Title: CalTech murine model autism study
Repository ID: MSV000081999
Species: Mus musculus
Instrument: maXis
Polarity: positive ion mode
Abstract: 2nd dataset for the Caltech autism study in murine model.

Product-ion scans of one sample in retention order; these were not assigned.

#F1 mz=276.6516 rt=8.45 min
273.250 Th, 42.3
270.993 Th, 47.9
256.001 Th, 80.3
252.955 Th, 53.5
239.871 Th, 43.7
239.232 Th, 40.8
222.949 Th, 39.4
201.024 Th, 38.0
196.924 Th, 63.4
195.037 Th, 47.9
184.070 Th, 100.0
162.944 Th, 54.9
135.078 Th, 42.3
109.097 Th, 76.1
95.083 Th, 85.9
85.065 Th, 33.8
83.084 Th, 36.6
79.054 Th, 45.1

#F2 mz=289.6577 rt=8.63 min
288.147 Th, 44.3
284.035 Th, 16.6
279.142 Th, 14.6
278.146 Th, 16.2
274.039 Th, 12.7
262.013 Th, 14.6
256.000 Th, 35.0
241.927 Th, 12.4
240.098 Th, 100.0
199.932 Th, 18.5
198.085 Th, 15.3
184.073 Th, 58.6
111.119 Th, 12.7
104.105 Th, 14.3
95.986 Th, 13.1
86.095 Th, 21.0
85.069 Th, 12.7
81.071 Th, 21.3

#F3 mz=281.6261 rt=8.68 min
263.168 Th, 18.4
240.096 Th, 35.3
228.977 Th, 13.7
210.967 Th, 36.1
192.956 Th, 63.1
184.069 Th, 46.7
180.956 Th, 37.3
166.064 Th, 12.9
162.944 Th, 65.9
160.993 Th, 13.3
154.938 Th, 27.4
141.118 Th, 12.9
136.931 Th, 100.0
136.909 Th, 13.3
118.921 Th, 30.2
106.046 Th, 41.6
104.105 Th, 40.0
88.039 Th, 59.2

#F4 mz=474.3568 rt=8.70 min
474.358 Th, 100.0
472.344 Th, 12.0
471.342 Th, 5.2
413.279 Th, 5.7
393.151 Th, 4.2
369.196 Th, 4.1
333.217 Th, 3.5
189.161 Th, 6.0
184.067 Th, 6.2
144.099 Th, 3.8
133.096 Th, 4.1
131.086 Th, 3.6
130.051 Th, 3.7
119.084 Th, 5.5
107.091 Th, 4.3
105.070 Th, 10.8
85.030 Th, 5.9
81.072 Th, 3.8

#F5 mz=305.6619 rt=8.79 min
295.932 Th, 20.1
276.136 Th, 16.2
240.094 Th, 21.1
240.032 Th, 24.0
227.018 Th, 16.2
201.126 Th, 25.0
200.981 Th, 15.2
192.952 Th, 29.9
184.071 Th, 100.0
180.957 Th, 40.7
162.946 Th, 16.2
158.037 Th, 22.1
153.023 Th, 14.7
136.930 Th, 55.9
124.999 Th, 26.0
112.985 Th, 14.7
106.049 Th, 15.2
102.925 Th, 18.6

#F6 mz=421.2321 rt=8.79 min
421.231 Th, 100.0
419.189 Th, 4.1
380.247 Th, 2.3
379.749 Th, 2.0
371.258 Th, 3.0
365.266 Th, 2.6
326.921 Th, 2.0
321.146 Th, 12.6
305.165 Th, 2.3
301.154 Th, 2.1
273.118 Th, 2.3
221.052 Th, 7.4
203.038 Th, 2.5
184.072 Th, 4.0
171.134 Th, 2.2
146.981 Th, 9.1
145.026 Th, 2.0
85.027 Th, 7.5

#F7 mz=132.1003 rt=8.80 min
132.100 Th, 69.2
120.963 Th, 3.8
120.023 Th, 5.6
115.961 Th, 2.2
111.021 Th, 6.7
97.990 Th, 3.4
92.903 Th, 2.5
86.095 Th, 100.0

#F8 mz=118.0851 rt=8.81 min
118.085 Th, 100.0
96.012 Th, 9.0
94.941 Th, 4.9
76.935 Th, 10.1

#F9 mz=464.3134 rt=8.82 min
464.314 Th, 100.0
447.308 Th, 2.8
446.303 Th, 6.8
421.269 Th, 2.5
390.283 Th, 2.4
390.268 Th, 2.5
327.286 Th, 1.5
311.315 Th, 1.8
310.311 Th, 12.8
293.304 Th, 7.3
293.265 Th, 1.5
292.298 Th, 42.3
198.056 Th, 1.6
179.174 Th, 1.7
173.018 Th, 5.0
155.007 Th, 3.9
142.024 Th, 2.1
92.078 Th, 1.4

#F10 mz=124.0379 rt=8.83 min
124.038 Th, 100.0
116.970 Th, 1.3
115.960 Th, 2.0
113.959 Th, 1.3
80.049 Th, 2.0

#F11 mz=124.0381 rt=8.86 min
124.037 Th, 100.0
115.965 Th, 2.0
110.973 Th, 1.6
109.944 Th, 2.0
102.975 Th, 2.5
96.045 Th, 2.8
90.947 Th, 2.3
78.026 Th, 2.5

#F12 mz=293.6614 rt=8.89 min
282.925 Th, 62.5
280.911 Th, 38.7
265.117 Th, 31.2
252.926 Th, 51.2
246.987 Th, 31.2
240.099 Th, 45.0
232.001 Th, 30.0
217.192 Th, 35.0
199.977 Th, 31.2
187.158 Th, 36.2
184.071 Th, 91.3
176.947 Th, 32.5
174.975 Th, 28.7
149.015 Th, 35.0
136.934 Th, 100.0
127.074 Th, 31.2
124.996 Th, 30.0
107.968 Th, 28.7

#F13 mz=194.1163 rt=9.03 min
194.118 Th, 100.0
172.982 Th, 8.6
170.973 Th, 11.5
170.945 Th, 5.7
152.004 Th, 9.3
140.951 Th, 4.3
135.043 Th, 19.7
129.992 Th, 10.4
129.021 Th, 11.8
128.987 Th, 11.5
89.061 Th, 10.4

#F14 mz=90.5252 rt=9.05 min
88.003 Th, 49.6
87.003 Th, 100.0
83.995 Th, 12.8
82.996 Th, 31.4
77.998 Th, 14.5

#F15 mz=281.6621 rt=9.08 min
258.040 Th, 12.0
246.086 Th, 12.0
242.100 Th, 12.4
240.103 Th, 100.0
240.036 Th, 15.1
239.998 Th, 12.4
222.191 Th, 13.8
216.923 Th, 16.9
192.955 Th, 12.4
184.074 Th, 92.4
181.025 Th, 21.3
156.891 Th, 14.2
154.946 Th, 34.7
136.927 Th, 17.3
125.000 Th, 38.7
118.920 Th, 34.7
97.066 Th, 12.4
83.085 Th, 13.8

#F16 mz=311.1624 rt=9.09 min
309.130 Th, 17.7
293.199 Th, 11.8
291.165 Th, 15.6
286.021 Th, 8.7
274.012 Th, 10.5
267.270 Th, 20.2
259.923 Th, 8.7
256.001 Th, 30.2
252.955 Th, 14.3
251.049 Th, 12.0
241.016 Th, 10.0
240.100 Th, 100.0
237.993 Th, 9.0
218.837 Th, 8.7
206.923 Th, 9.2
125.001 Th, 32.0
86.094 Th, 16.4
85.098 Th, 8.7

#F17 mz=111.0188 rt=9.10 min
109.021 Th, 17.4
100.856 Th, 11.1
100.012 Th, 24.7
99.010 Th, 46.3
98.009 Th, 31.6
97.008 Th, 70.0
96.009 Th, 16.8
90.009 Th, 21.1
89.034 Th, 19.5
88.003 Th, 100.0
87.001 Th, 47.4
83.997 Th, 15.8
79.998 Th, 31.6
78.999 Th, 59.5
78.001 Th, 17.4

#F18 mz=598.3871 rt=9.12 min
598.389 Th, 100.0
595.378 Th, 18.0
524.277 Th, 7.5
485.465 Th, 4.8
440.429 Th, 4.5
437.305 Th, 5.0
404.820 Th, 4.8
400.176 Th, 4.5
366.262 Th, 4.7
326.023 Th, 6.5
311.228 Th, 4.7
257.950 Th, 5.0
186.063 Th, 4.7
184.071 Th, 31.1
146.981 Th, 4.7
136.062 Th, 6.5
123.045 Th, 5.3
104.104 Th, 24.5

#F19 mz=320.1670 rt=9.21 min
315.671 Th, 15.3
312.075 Th, 14.8
311.694 Th, 18.8
299.673 Th, 26.2
293.312 Th, 14.8
291.170 Th, 100.0
285.995 Th, 14.8
282.163 Th, 67.2
240.097 Th, 46.3
210.964 Th, 19.7
192.954 Th, 15.7
184.073 Th, 44.1
166.067 Th, 16.6
162.946 Th, 28.4
158.035 Th, 14.8
147.047 Th, 15.3
125.000 Th, 18.8
104.104 Th, 23.1

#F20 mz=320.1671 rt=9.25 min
299.680 Th, 79.0
297.996 Th, 37.0
296.126 Th, 33.0
291.682 Th, 40.0
291.170 Th, 100.0
282.165 Th, 56.0
281.865 Th, 34.0
255.998 Th, 33.0
228.980 Th, 51.0
210.975 Th, 32.0
192.961 Th, 30.0
184.070 Th, 33.0
158.035 Th, 62.0
149.042 Th, 42.0
112.988 Th, 32.0
109.101 Th, 32.0
104.102 Th, 33.0
85.098 Th, 32.0

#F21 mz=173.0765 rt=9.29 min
173.078 Th, 100.0
151.024 Th, 10.2
149.958 Th, 6.5
131.935 Th, 12.2
130.935 Th, 4.4
124.960 Th, 8.2
114.945 Th, 10.5
108.913 Th, 6.5

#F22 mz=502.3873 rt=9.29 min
502.388 Th, 100.0
500.367 Th, 8.8
495.433 Th, 5.5
490.179 Th, 4.0
485.337 Th, 6.8
482.713 Th, 4.7
456.088 Th, 6.2
441.066 Th, 4.2
435.247 Th, 5.1
406.918 Th, 4.0
373.266 Th, 4.3
286.745 Th, 5.0
242.104 Th, 4.2
188.099 Th, 4.0
184.066 Th, 6.2
156.987 Th, 4.0
135.084 Th, 5.7
85.029 Th, 10.8

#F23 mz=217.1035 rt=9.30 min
199.107 Th, 56.8
192.975 Th, 63.6
177.005 Th, 43.2
175.035 Th, 34.1
174.989 Th, 40.9
174.965 Th, 77.3
172.114 Th, 59.1
157.996 Th, 27.3
151.942 Th, 31.8
138.076 Th, 25.0
135.918 Th, 88.6
134.960 Th, 100.0
133.967 Th, 61.3
132.950 Th, 65.9
130.999 Th, 43.2

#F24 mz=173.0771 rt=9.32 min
173.079 Th, 100.0
157.931 Th, 7.5
152.026 Th, 8.8
151.940 Th, 4.4
149.959 Th, 6.9
149.936 Th, 3.8
137.969 Th, 6.9
131.928 Th, 11.9
126.964 Th, 6.0
125.958 Th, 6.3
105.033 Th, 6.3
100.075 Th, 7.5

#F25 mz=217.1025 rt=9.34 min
217.104 Th, 100.0
214.011 Th, 5.8
205.016 Th, 7.4
201.164 Th, 6.6
200.852 Th, 5.0
199.067 Th, 5.5
193.007 Th, 5.5
174.008 Th, 8.7
167.992 Th, 5.0
166.987 Th, 8.2
159.934 Th, 6.6
157.040 Th, 6.1
156.987 Th, 8.9
141.045 Th, 6.3
133.927 Th, 15.3
130.997 Th, 5.5
124.954 Th, 7.1
120.080 Th, 8.7

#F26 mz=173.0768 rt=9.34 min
173.077 Th, 100.0
153.959 Th, 11.8
150.960 Th, 5.3
132.924 Th, 5.0
131.930 Th, 13.5
118.967 Th, 7.4

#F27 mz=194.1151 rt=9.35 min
194.115 Th, 100.0
187.965 Th, 6.5
184.237 Th, 8.3
178.985 Th, 9.8
177.015 Th, 7.4
170.944 Th, 5.6
150.933 Th, 7.7
135.044 Th, 28.7
131.001 Th, 10.9
125.965 Th, 6.2

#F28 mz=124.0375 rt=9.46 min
124.038 Th, 100.0
113.966 Th, 1.1
101.951 Th, 1.2
99.947 Th, 1.1
98.944 Th, 1.3
93.094 Th, 1.2
78.033 Th, 1.8

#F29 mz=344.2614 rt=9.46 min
344.258 Th, 100.0
327.235 Th, 8.9
300.260 Th, 4.9
299.254 Th, 6.7
298.251 Th, 6.1
289.960 Th, 6.9
282.760 Th, 5.6
282.062 Th, 6.2
264.286 Th, 6.2
259.948 Th, 5.4
241.267 Th, 13.1
240.270 Th, 19.5
184.072 Th, 14.1
165.095 Th, 5.3
163.074 Th, 5.9
157.047 Th, 4.9
101.042 Th, 4.3
97.098 Th, 4.8

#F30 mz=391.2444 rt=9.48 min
391.243 Th, 100.0
383.267 Th, 5.5
380.771 Th, 8.6
380.266 Th, 7.1
375.187 Th, 6.1
371.268 Th, 31.5
370.903 Th, 6.8
344.926 Th, 5.3
324.839 Th, 6.9
270.147 Th, 5.7
264.272 Th, 5.0
240.101 Th, 6.1
236.161 Th, 5.8
212.107 Th, 9.3
184.072 Th, 91.8
128.980 Th, 5.3
124.998 Th, 7.8
86.097 Th, 14.9

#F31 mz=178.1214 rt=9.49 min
178.120 Th, 100.0
167.024 Th, 6.3
165.981 Th, 7.1
159.990 Th, 10.1
158.977 Th, 7.1
153.983 Th, 5.2
153.941 Th, 8.7
121.079 Th, 7.9
119.048 Th, 22.6

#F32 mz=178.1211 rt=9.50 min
178.125 Th, 100.0
172.947 Th, 5.9
171.942 Th, 6.2
170.012 Th, 11.0
160.011 Th, 13.2
136.932 Th, 8.1
135.926 Th, 16.5
134.069 Th, 10.3
119.048 Th, 12.1

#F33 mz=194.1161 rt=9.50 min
178.991 Th, 18.6
174.991 Th, 17.7
174.956 Th, 13.7
170.945 Th, 25.8
153.975 Th, 17.7
152.934 Th, 16.1
150.100 Th, 16.9
135.045 Th, 100.0
122.062 Th, 8.9
121.084 Th, 20.2
120.082 Th, 21.8
109.956 Th, 12.9
97.053 Th, 21.0

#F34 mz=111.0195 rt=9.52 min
111.018 Th, 11.4
106.013 Th, 17.8
100.013 Th, 90.4
99.949 Th, 10.5
99.011 Th, 25.6
97.008 Th, 79.4
96.006 Th, 21.5
91.008 Th, 16.0
89.998 Th, 15.5
88.003 Th, 100.0
87.002 Th, 65.8
85.009 Th, 5.0
83.998 Th, 15.5
82.995 Th, 21.9
78.999 Th, 11.4
77.998 Th, 14.2

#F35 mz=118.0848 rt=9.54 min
118.086 Th, 100.0
97.106 Th, 3.3
94.941 Th, 4.1
76.931 Th, 8.4

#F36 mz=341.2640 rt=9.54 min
341.264 Th, 100.0
327.238 Th, 21.2
300.124 Th, 12.8
298.107 Th, 8.1
298.078 Th, 10.9
297.206 Th, 8.1
296.101 Th, 8.1
264.261 Th, 8.7
257.157 Th, 8.7
240.266 Th, 14.0
240.209 Th, 10.9
221.083 Th, 8.7
217.125 Th, 7.8
201.043 Th, 10.3
158.902 Th, 7.8
122.100 Th, 7.5
109.106 Th, 9.7
83.084 Th, 7.8

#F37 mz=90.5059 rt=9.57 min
88.002 Th, 51.8
87.003 Th, 100.0
82.997 Th, 7.8
79.994 Th, 12.9
77.999 Th, 9.7

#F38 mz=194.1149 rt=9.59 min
194.117 Th, 100.0
170.942 Th, 4.5
167.973 Th, 7.9
166.978 Th, 5.4
158.892 Th, 4.5
154.975 Th, 7.4
152.932 Th, 6.4
152.000 Th, 3.7
143.082 Th, 5.7
135.042 Th, 24.0
134.957 Th, 3.2
132.977 Th, 5.7
131.068 Th, 5.7
128.984 Th, 11.9
126.962 Th, 9.9
89.057 Th, 5.2

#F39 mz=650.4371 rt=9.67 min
650.440 Th, 59.6
647.459 Th, 2.2
626.244 Th, 2.8
576.351 Th, 2.0
517.302 Th, 2.0
485.276 Th, 3.2
448.771 Th, 2.1
301.879 Th, 2.0
185.076 Th, 4.6
184.071 Th, 100.0
169.044 Th, 3.6
141.039 Th, 2.6
125.001 Th, 2.4
111.118 Th, 2.8

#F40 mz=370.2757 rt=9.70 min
370.276 Th, 100.0
368.321 Th, 8.0
362.771 Th, 7.2
362.270 Th, 9.3
280.953 Th, 7.2
266.279 Th, 14.0
258.045 Th, 12.1
253.137 Th, 7.2
216.863 Th, 9.8
215.057 Th, 7.2
184.117 Th, 9.0
184.066 Th, 7.2
160.027 Th, 8.5
136.927 Th, 8.3
124.087 Th, 7.8
101.039 Th, 7.8
97.102 Th, 8.3
89.022 Th, 7.0

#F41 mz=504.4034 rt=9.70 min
504.403 Th, 100.0
502.805 Th, 5.5
501.356 Th, 4.1
486.728 Th, 4.4
459.233 Th, 4.4
437.205 Th, 3.8
411.033 Th, 3.9
380.258 Th, 3.8
379.154 Th, 5.0
334.977 Th, 4.3
319.199 Th, 4.4
309.108 Th, 5.8
184.070 Th, 21.0
177.163 Th, 8.7
121.098 Th, 9.7
97.099 Th, 4.6
95.083 Th, 5.3
81.070 Th, 4.1

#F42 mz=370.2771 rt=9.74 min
370.275 Th, 100.0
340.204 Th, 6.8
313.751 Th, 10.3
307.254 Th, 6.2
293.090 Th, 9.8
283.156 Th, 6.2
267.167 Th, 8.7
266.279 Th, 6.8
252.122 Th, 6.2
186.000 Th, 7.0
181.107 Th, 8.4
139.022 Th, 8.1
135.112 Th, 7.6
118.920 Th, 7.3
118.028 Th, 7.6
101.039 Th, 6.5
87.022 Th, 10.3
81.068 Th, 7.3

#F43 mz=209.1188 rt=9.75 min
209.119 Th, 100.0
203.179 Th, 6.9
191.180 Th, 6.7
181.105 Th, 6.3
181.080 Th, 7.1
172.099 Th, 13.8
168.078 Th, 5.6
167.022 Th, 8.6
159.115 Th, 8.6
153.073 Th, 6.9
140.083 Th, 6.3
131.000 Th, 11.0
112.991 Th, 6.7
105.065 Th, 7.3
95.084 Th, 8.8
93.072 Th, 9.3
91.056 Th, 8.4
84.962 Th, 9.1

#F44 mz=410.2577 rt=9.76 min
410.256 Th, 100.0
407.747 Th, 10.3
387.215 Th, 7.8
380.765 Th, 7.2
371.264 Th, 30.2
367.195 Th, 18.8
362.270 Th, 11.6
342.181 Th, 6.4
337.207 Th, 7.2
310.067 Th, 8.3
290.291 Th, 8.9
239.034 Th, 7.0
221.117 Th, 20.2
208.021 Th, 6.6
175.087 Th, 6.6
167.990 Th, 7.6
135.112 Th, 11.2
131.000 Th, 24.8

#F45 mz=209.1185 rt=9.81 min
209.119 Th, 100.0
203.172 Th, 2.6
200.112 Th, 3.4
190.111 Th, 2.3
185.132 Th, 1.9
181.106 Th, 7.7
172.098 Th, 4.1
167.110 Th, 1.9
167.020 Th, 3.1
149.125 Th, 2.1
149.009 Th, 8.8
133.098 Th, 1.7
131.000 Th, 26.7
119.083 Th, 3.5
107.084 Th, 2.4
100.989 Th, 1.9
95.081 Th, 2.9
93.069 Th, 4.6

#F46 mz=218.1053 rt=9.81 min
218.106 Th, 100.0
209.118 Th, 92.9
183.997 Th, 66.1
181.070 Th, 62.5
177.029 Th, 73.2
174.986 Th, 78.6
168.980 Th, 53.6
166.981 Th, 76.8
164.979 Th, 100.0
157.012 Th, 83.9
151.065 Th, 85.7
147.114 Th, 53.6
107.090 Th, 60.7
107.053 Th, 64.3
105.068 Th, 66.1
96.092 Th, 58.9
84.973 Th, 62.5
84.092 Th, 55.3

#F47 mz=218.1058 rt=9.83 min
218.103 Th, 81.7
211.128 Th, 60.0
210.989 Th, 63.3
209.000 Th, 53.3
187.149 Th, 53.3
180.030 Th, 53.3
177.976 Th, 50.0
167.172 Th, 80.0
164.051 Th, 56.7
147.075 Th, 75.0
145.971 Th, 53.3
140.984 Th, 53.3
135.925 Th, 61.7
130.999 Th, 63.3
129.070 Th, 61.7
105.065 Th, 68.3
103.934 Th, 51.7
93.066 Th, 100.0

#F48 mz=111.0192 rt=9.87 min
109.016 Th, 90.6
106.012 Th, 45.7
100.010 Th, 57.2
99.952 Th, 14.5
99.009 Th, 19.6
98.997 Th, 20.3
98.953 Th, 13.8
98.002 Th, 53.6
97.007 Th, 24.6
96.011 Th, 10.9
93.001 Th, 23.2
91.006 Th, 32.6
89.001 Th, 75.3
88.003 Th, 99.3
87.003 Th, 65.2
83.994 Th, 25.4
78.996 Th, 100.0

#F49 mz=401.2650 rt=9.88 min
401.263 Th, 57.1
399.306 Th, 100.0
390.759 Th, 2.6
390.270 Th, 5.6
383.754 Th, 2.6
371.735 Th, 3.5
359.154 Th, 3.0
341.177 Th, 9.0
316.034 Th, 2.8
249.044 Th, 2.5
229.032 Th, 2.5
203.175 Th, 3.5
202.162 Th, 2.6
187.013 Th, 2.9
184.070 Th, 5.4
129.087 Th, 2.4
102.089 Th, 2.5
85.027 Th, 5.2

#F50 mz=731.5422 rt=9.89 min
570.997 Th, 2.1
557.396 Th, 4.4
378.269 Th, 30.6
377.265 Th, 100.0
374.254 Th, 3.2
341.179 Th, 6.9
319.212 Th, 2.6
184.072 Th, 42.7
124.997 Th, 2.2

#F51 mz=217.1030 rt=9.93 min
217.103 Th, 100.0
215.095 Th, 3.8
199.129 Th, 4.0
197.118 Th, 5.2
195.001 Th, 8.4
192.969 Th, 9.1
176.949 Th, 8.4
175.935 Th, 3.8
174.951 Th, 4.6
174.900 Th, 4.6
158.149 Th, 4.0
156.883 Th, 3.8
153.933 Th, 10.5
140.000 Th, 4.5
135.926 Th, 4.6
133.926 Th, 10.5
125.982 Th, 4.5
115.058 Th, 6.0

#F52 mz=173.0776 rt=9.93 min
173.077 Th, 100.0
152.969 Th, 7.3
151.970 Th, 4.9
149.958 Th, 7.0
131.929 Th, 19.5
130.059 Th, 6.1
129.975 Th, 7.0
90.900 Th, 5.2

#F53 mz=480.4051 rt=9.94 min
480.404 Th, 100.0
468.171 Th, 6.7
463.261 Th, 6.3
457.758 Th, 6.7
457.317 Th, 6.7
456.199 Th, 6.7
452.963 Th, 5.8
444.242 Th, 5.6
420.442 Th, 5.8
403.718 Th, 10.0
389.295 Th, 8.3
371.261 Th, 14.2
339.660 Th, 6.3
184.073 Th, 14.8
151.011 Th, 6.5
86.867 Th, 5.6
85.102 Th, 6.5
85.024 Th, 9.6

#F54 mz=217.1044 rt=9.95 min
217.103 Th, 100.0
209.071 Th, 4.8
197.117 Th, 5.7
188.079 Th, 3.3
176.975 Th, 5.0
176.941 Th, 5.2
174.902 Th, 6.1
174.102 Th, 3.7
156.949 Th, 3.7
151.941 Th, 11.1
141.976 Th, 3.7
134.924 Th, 3.1
133.969 Th, 3.1
133.927 Th, 7.2
112.911 Th, 3.0
84.960 Th, 5.2
80.946 Th, 8.3
74.932 Th, 5.4

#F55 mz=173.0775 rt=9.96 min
173.080 Th, 100.0
167.972 Th, 11.0
148.962 Th, 11.0
133.932 Th, 8.8
131.934 Th, 11.0
115.963 Th, 8.5
112.087 Th, 8.5

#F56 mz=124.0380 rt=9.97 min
124.038 Th, 100.0
116.972 Th, 1.8
102.953 Th, 1.4
96.042 Th, 1.4
80.047 Th, 1.3
78.030 Th, 1.4

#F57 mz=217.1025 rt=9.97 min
217.101 Th, 100.0
194.962 Th, 7.1
174.949 Th, 5.2
156.886 Th, 7.7
155.180 Th, 6.2
151.940 Th, 7.4
139.979 Th, 8.0
134.963 Th, 6.8
133.925 Th, 13.0
132.954 Th, 7.7

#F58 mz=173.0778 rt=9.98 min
173.077 Th, 100.0
166.956 Th, 9.8
164.966 Th, 10.2
155.091 Th, 5.3
154.971 Th, 15.9
153.961 Th, 12.6
149.936 Th, 18.3
131.999 Th, 15.9

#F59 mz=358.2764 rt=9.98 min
358.276 Th, 100.0
356.288 Th, 11.6
356.247 Th, 7.2
341.255 Th, 10.3
332.110 Th, 7.2
294.974 Th, 11.6
254.284 Th, 20.3
240.269 Th, 8.1
234.151 Th, 9.7
201.130 Th, 7.5
184.067 Th, 6.9
163.074 Th, 8.4
142.056 Th, 6.9
116.052 Th, 10.0
109.101 Th, 9.4
95.081 Th, 10.0
88.042 Th, 13.1
86.989 Th, 6.9

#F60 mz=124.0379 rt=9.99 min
124.038 Th, 100.0
116.970 Th, 4.5
115.962 Th, 1.3
113.963 Th, 0.9
84.008 Th, 1.3
82.021 Th, 1.6
81.052 Th, 1.3
80.046 Th, 1.0

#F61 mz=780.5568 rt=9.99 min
780.555 Th, 28.1
778.537 Th, 3.3
777.550 Th, 3.4
777.494 Th, 3.2
725.558 Th, 2.8
185.077 Th, 6.9
184.072 Th, 100.0
146.981 Th, 2.6
125.000 Th, 2.7
81.069 Th, 2.1

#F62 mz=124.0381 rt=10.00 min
124.038 Th, 100.0
116.971 Th, 1.3
115.961 Th, 1.3
107.062 Th, 1.2
99.946 Th, 1.5
92.945 Th, 1.2
80.049 Th, 1.5

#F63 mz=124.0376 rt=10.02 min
124.038 Th, 100.0
113.037 Th, 1.5
101.949 Th, 1.3
97.028 Th, 2.2
84.960 Th, 1.7
84.942 Th, 1.3
83.058 Th, 1.6
80.049 Th, 4.4
78.032 Th, 1.6

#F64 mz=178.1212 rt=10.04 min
178.119 Th, 100.0
135.924 Th, 17.2
120.053 Th, 14.7
119.046 Th, 16.6
112.897 Th, 5.9
97.992 Th, 4.4

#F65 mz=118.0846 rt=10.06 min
118.085 Th, 100.0
115.964 Th, 4.4
74.936 Th, 2.6

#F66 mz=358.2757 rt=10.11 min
358.277 Th, 100.0
322.818 Th, 6.7
312.268 Th, 9.6
296.226 Th, 8.1
289.957 Th, 7.4
281.186 Th, 7.7
254.282 Th, 31.9
236.038 Th, 7.2
234.163 Th, 7.4
217.155 Th, 10.6
208.166 Th, 7.7
200.146 Th, 8.4
184.071 Th, 11.4
178.991 Th, 7.9
175.027 Th, 6.9
148.125 Th, 7.4
110.102 Th, 6.9
97.104 Th, 7.4

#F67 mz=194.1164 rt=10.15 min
194.118 Th, 100.0
188.020 Th, 10.6
171.034 Th, 5.6
135.043 Th, 34.6
133.082 Th, 6.6
100.987 Th, 5.8

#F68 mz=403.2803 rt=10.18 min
403.280 Th, 100.0
401.291 Th, 14.7
391.254 Th, 8.4
389.749 Th, 5.2
389.250 Th, 7.4
389.229 Th, 6.5
384.333 Th, 4.9
382.841 Th, 6.0
381.253 Th, 4.7
380.252 Th, 16.7
372.744 Th, 5.2
343.190 Th, 5.8
206.094 Th, 5.0
205.033 Th, 5.0
199.001 Th, 4.7
184.074 Th, 11.5
162.020 Th, 5.4
151.143 Th, 4.7

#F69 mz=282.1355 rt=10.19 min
282.136 Th, 100.0
264.126 Th, 66.9
252.126 Th, 93.0
243.123 Th, 11.3
242.131 Th, 19.8
241.124 Th, 51.8
233.058 Th, 6.8
229.119 Th, 15.1
228.101 Th, 8.7
222.114 Th, 16.0
221.089 Th, 7.3
220.118 Th, 8.1
219.116 Th, 16.4
215.107 Th, 10.9
214.095 Th, 9.4
209.031 Th, 6.6
184.071 Th, 6.8
182.094 Th, 7.0

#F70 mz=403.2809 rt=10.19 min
403.282 Th, 100.0
401.280 Th, 6.0
401.223 Th, 5.0
400.717 Th, 5.6
390.776 Th, 5.6
390.746 Th, 9.6
390.255 Th, 10.1
389.257 Th, 9.0
384.329 Th, 5.0
380.257 Th, 6.4
372.246 Th, 6.4
371.247 Th, 12.1
250.093 Th, 5.3
222.024 Th, 6.4
184.074 Th, 16.6
171.138 Th, 4.7
124.996 Th, 6.3
104.106 Th, 6.0

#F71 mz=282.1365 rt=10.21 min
282.139 Th, 50.1
264.122 Th, 58.8
264.071 Th, 11.9
259.139 Th, 20.9
253.122 Th, 16.1
252.123 Th, 100.0
241.124 Th, 14.1
239.993 Th, 9.3
239.034 Th, 10.3
222.113 Th, 20.6
221.108 Th, 12.9
218.982 Th, 10.3
215.102 Th, 9.0
208.099 Th, 10.9
207.109 Th, 10.3
202.104 Th, 10.6
175.898 Th, 9.0
96.085 Th, 8.7

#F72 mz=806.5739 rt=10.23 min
806.569 Th, 26.6
804.562 Th, 3.5
803.519 Th, 3.3
625.511 Th, 2.4
283.999 Th, 5.7
265.984 Th, 2.7
185.076 Th, 6.3
184.072 Th, 100.0
124.999 Th, 3.2
84.966 Th, 2.0

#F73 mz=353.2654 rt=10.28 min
353.267 Th, 100.0
351.230 Th, 64.6
351.175 Th, 4.3
331.301 Th, 6.2
281.224 Th, 4.3
279.154 Th, 5.0
264.267 Th, 9.1
256.258 Th, 5.7
252.084 Th, 3.9
239.084 Th, 4.5
217.103 Th, 4.6
191.067 Th, 3.8
184.071 Th, 15.1
181.158 Th, 4.1
171.028 Th, 3.6
168.053 Th, 6.3
131.090 Th, 4.5
95.083 Th, 3.9

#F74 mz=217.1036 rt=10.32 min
217.103 Th, 100.0
200.203 Th, 6.5
183.086 Th, 5.8
177.007 Th, 6.1
174.959 Th, 8.3
135.923 Th, 11.0
135.082 Th, 4.5
133.926 Th, 16.2
